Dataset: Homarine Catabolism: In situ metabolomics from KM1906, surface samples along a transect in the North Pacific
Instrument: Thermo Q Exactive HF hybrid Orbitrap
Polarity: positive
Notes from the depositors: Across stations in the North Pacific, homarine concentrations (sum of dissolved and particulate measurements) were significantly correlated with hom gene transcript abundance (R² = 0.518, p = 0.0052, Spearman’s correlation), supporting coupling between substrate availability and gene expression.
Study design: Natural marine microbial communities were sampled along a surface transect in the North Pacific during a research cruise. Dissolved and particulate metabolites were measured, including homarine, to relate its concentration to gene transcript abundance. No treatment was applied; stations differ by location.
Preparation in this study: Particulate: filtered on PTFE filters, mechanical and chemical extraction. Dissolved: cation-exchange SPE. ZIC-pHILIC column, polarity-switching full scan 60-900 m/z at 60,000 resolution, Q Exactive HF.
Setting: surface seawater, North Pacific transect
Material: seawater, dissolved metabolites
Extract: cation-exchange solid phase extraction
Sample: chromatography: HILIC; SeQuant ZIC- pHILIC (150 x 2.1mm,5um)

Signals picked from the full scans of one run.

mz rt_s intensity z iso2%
353.936 152 3.8e5 - -
149.013 152 1.8e5 - -
355.934 153 1.5e5 - -
146.060 154 3.6e6 - -
147.063 156 3.5e5 - -
123.055 158 1.4e5 - -
359.243 158 1.2e5 - -
61.040 159 1.2e5 - -
314.185 160 1.5e5 - -
138.055 161 5.6e5 1 -
96.045 165 6.0e6 1 -
97.040 165 3.4e5 1 -
132.102 167 3.7e5 - -
70.066 170 3.7e5 - -
87.092 170 3.1e5 - -
130.086 170 2.9e5 - -
155.045 174 1.2e5 - -
120.056 178 5.3e5 - -
175.039 179 2.5e5 1 -
216.066 179 1.3e5 - -
162.055 187 1.0e5 - -
190.050 191 2.6e5 - -
164.034 191 9.9e4 - -
186.066 197 1.0e5 - -
114.111 200 1.7e5 - -
135.055 208 2.0e5 - -
140.034 211 7.5e5 - -
122.024 212 5.0e5 1 -
112.062 213 2.9e5 - -
70.066 215 4.4e5 - -
173.071 217 2.2e5 1 -
98.060 217 1.1e5 - -
75.056 217 1.0e5 - -
87.092 219 2.6e5 - -
128.954 219 2.5e5 - -
324.077 220 1.7e5 - -
116.071 227 1.7e6 1 -
125.071 227 2.0e5 - -
161.005 228 1.0e5 - -
70.066 229 3.8e5 - -
138.055 230 3.2e5 - -
97.040 233 3.0e5 - -
110.060 234 4.2e5 1 -
265.003 234 2.4e5 - -
297.050 234 1.5e5 - -
165.066 234 1.2e5 - -
124.039 236 1.5e7 1 -
132.102 240 3.8e5 - -
110.060 241 3.9e5 - -
70.066 242 3.6e5 - -
269.035 245 2.9e5 - -
87.092 248 2.4e5 - -
128.954 249 2.6e5 - -
138.055 250 3.2e5 - -
138.055 254 2.8e5 - -
95.024 254 1.7e5 - -
200.071 267 2.1e5 - -
383.153 268 1.5e5 1 -
85.051 269 1.9e5 - -
139.050 270 2.2e5 - -
172.039 274 1.2e5 - -
190.050 275 8.0e5 1 -
112.062 275 3.5e5 - -
95.061 275 2.1e5 - -
70.066 276 4.4e5 - -
116.107 277 3.2e5 - -
85.051 277 4.7e5 - -
132.102 281 3.6e5 - -
163.050 282 4.9e5 - -
98.097 282 1.4e5 - -
85.051 284 3.6e5 1 -
97.048 289 1.4e6 1 -
96.045 290 2.6e7 1 -
207.124 290 3.6e5 - -
70.066 291 3.5e5 - -
296.046 293 3.2e6 - -
97.042 293 1.1e5 - -
75.101 309 1.8e5 - -
70.066 310 3.7e5 - -
136.051 312 3.5e5 - -
143.083 313 1.2e5 - -
107.967 316 2.3e5 - -
338.342 318 6.3e5 1 -
520.355 319 1.3e5 1 -
136.994 319 1.2e5 - -
97.084 320 1.9e5 - -
112.062 320 1.3e5 - -
339.264 321 2.7e5 - -
92.037 324 7.7e5 1 -
70.066 324 3.8e5 - -
136.051 326 5.3e5 - -
124.087 328 6.1e5 - -
135.097 331 1.1e5 - -
341.104 331 6.4e5 - -
100.076 331 2.7e5 - -
181.102 333 1.9e5 - -
97.084 334 3.0e5 - -
162.055 334 2.1e5 - -
84.064 335 1.8e5 - -
87.092 336 2.4e5 - -
132.102 337 3.6e5 - -
97.084 338 3.8e5 1 -
128.954 338 1.9e5 - -
98.091 338 1.1e5 - -
141.074 339 4.8e7 1 -
138.055 339 3.0e5 1 -
140.068 339 2.1e5 - -
70.066 340 3.4e5 - -
199.127 340 1.8e5 - -
97.084 343 3.6e5 - -
143.078 343 2.6e5 1 -
142.080 344 1.4e7 1 -
96.081 349 4.7e5 - -
118.123 350 1.3e5 - -
130.159 352 2.1e5 - -
61.040 355 7.6e5 - -
97.076 358 9.6e4 - -
70.066 361 3.1e5 - -
92.037 362 7.2e5 - -
119.069 362 1.4e5 - -
174.137 366 2.1e5 - -
128.131 366 1.0e5 - -
163.050 370 2.9e5 - -
126.055 370 1.3e5 - -
126.055 382 1.5e5 - -
124.087 383 7.0e5 - -
247.167 385 1.1e6 1 -
125.071 386 2.4e5 - -
87.092 395 2.1e5 - -
190.050 398 1.3e5 - -
99.056 399 1.7e5 - -
87.092 400 2.2e5 1 -
125.071 403 2.3e5 - -
112.062 411 1.3e5 - -
140.034 413 1.1e5 - -
287.007 413 9.8e4 - -
127.073 417 1.4e5 - -
76.076 418 1.2e6 1 -
139.050 418 6.6e5 1 -
87.092 419 2.4e5 - -
96.081 422 3.3e5 - -
100.076 423 2.6e5 - -
117.049 426 3.6e6 1 2
70.066 426 3.4e5 1 -
130.159 426 1.6e5 1 -
139.030 427 1.2e5 - -
225.207 428 1.4e5 - -
75.100 431 2.3e5 - -
106.087 431 1.8e5 - -
60.064 431 1.0e5 - -
189.066 432 1.7e5 - -
124.087 434 5.9e5 - -
96.081 434 3.3e5 - -
87.093 435 1.5e5 - -
139.050 436 1.7e5 - -
180.008 440 7.8e5 - -
181.011 442 4.5e7 1 -
119.992 442 1.1e5 - -
64.016 443 2.4e5 - -
89.108 443 2.1e5 - -
97.084 444 2.1e5 - -
72.081 446 4.3e5 - -
87.092 446 2.2e5 - -
96.081 448 2.7e5 - -
123.103 449 9.8e4 - -
141.113 450 1.4e5 - -
118.086 451 2.2e7 1 -
124.100 451 8.7e6 - -
87.094 451 1.2e5 - -
123.097 452 2.4e5 - -
133.099 455 3.4e5 - -
218.970 455 1.5e5 - -
190.050 457 5.3e5 1 -
80.050 465 1.2e5 - -
72.081 466 5.2e5 - -
100.076 466 3.5e5 - -
75.100 466 2.3e5 - -
112.062 466 2.1e5 - -
95.061 466 1.2e5 - -
124.087 467 4.8e5 - -
70.066 467 2.9e5 1 -
119.069 467 1.7e5 - -
141.113 467 1.0e5 - -
128.071 468 1.0e5 - -
139.143 473 1.5e5 - -
140.034 475 1.2e6 - -
112.040 475 1.7e5 - -
208.116 476 1.8e5 1 -
135.055 477 1.6e5 1 -
191.089 478 1.4e5 - -
96.081 481 2.4e5 - -
138.055 481 1.1e5 - -
171.113 486 8.9e5 - -
141.074 489 1.1e5 - -
190.050 494 7.4e5 - -
163.050 494 3.6e5 1 -
86.061 494 2.4e5 - -
124.897 498 1.3e5 - -
132.102 499 1.8e5 - -
105.074 500 1.3e5 - -
